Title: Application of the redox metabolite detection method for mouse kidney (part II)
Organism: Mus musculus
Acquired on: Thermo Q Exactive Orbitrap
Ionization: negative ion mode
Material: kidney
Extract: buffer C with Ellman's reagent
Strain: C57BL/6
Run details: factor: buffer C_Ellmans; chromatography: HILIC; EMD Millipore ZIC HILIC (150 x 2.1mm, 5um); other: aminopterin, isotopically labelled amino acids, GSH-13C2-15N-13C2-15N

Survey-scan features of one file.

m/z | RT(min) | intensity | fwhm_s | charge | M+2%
76.970 | 4.57 | 7.9e5 | 72 | - | -
235.171 | 4.57 | 1.9e5 | 7 | - | -
264.161 | 4.57 | 1.6e5 | 7 | - | -
301.011 | 4.57 | 1.4e5 | 9 | - | -
177.092 | 4.60 | 3.7e5 | 12 | - | -
284.268 | 4.60 | 2.1e5 | 6 | - | -
168.003 | 4.62 | 4.9e5 | 20 | - | -
351.012 | 4.62 | 4.3e5 | 6 | - | -
145.051 | 4.62 | 3.7e5 | 19 | - | -
279.233 | 4.62 | 2.8e5 | 22 | - | -
259.970 | 4.62 | 2.4e5 | 6 | - | -
211.010 | 4.62 | 2.3e5 | 7 | - | -
222.982 | 4.62 | 2.3e5 | 11 | - | -
87.009 | 4.62 | 1.9e5 | 9 | - | -
481.973 | 4.62 | 1.4e5 | 4 | - | -
257.936 | 4.62 | 1.3e5 | 9 | - | -
472.942 | 4.64 | 7.6e4 | 9 | - | -
207.044 | 4.64 | 8.7e5 | 31 | - | -
126.986 | 4.64 | 7.0e5 | 25 | - | -
166.018 | 4.64 | 4.6e5 | 19 | - | -
274.007 | 4.64 | 4.0e5 | 15 | - | -
147.066 | 4.64 | 3.7e5 | 13 | - | -
231.012 | 4.64 | 3.6e5 | 11 | - | -
115.040 | 4.64 | 3.5e5 | 23 | - | -
339.200 | 4.64 | 3.3e5 | 3 | - | -
135.056 | 4.64 | 2.8e5 | 22 | - | -
185.112 | 4.64 | 2.3e5 | 7 | - | -
84.009 | 4.64 | 2.3e5 | 10 | - | -
84.331 | 4.64 | 2.2e5 | 7 | - | -
277.017 | 4.64 | 2.1e5 | 28 | - | -
287.041 | 4.64 | 1.9e5 | 16 | - | -
319.003 | 4.67 | 7.9e5 | 19 | - | -
129.092 | 4.67 | 4.1e5 | 10 | - | -
237.124 | 4.67 | 3.7e5 | 7 | - | -
95.014 | 4.67 | 3.4e5 | 28 | - | -
458.902 | 4.67 | 3.3e5 | 26 | - | -
84.332 | 4.67 | 2.2e5 | 12 | - | -
378.971 | 4.67 | 2.1e5 | 4 | - | -
257.963 | 4.69 | 5.1e5 | 3 | - | -
233.981 | 4.69 | 3.1e5 | 6 | - | -
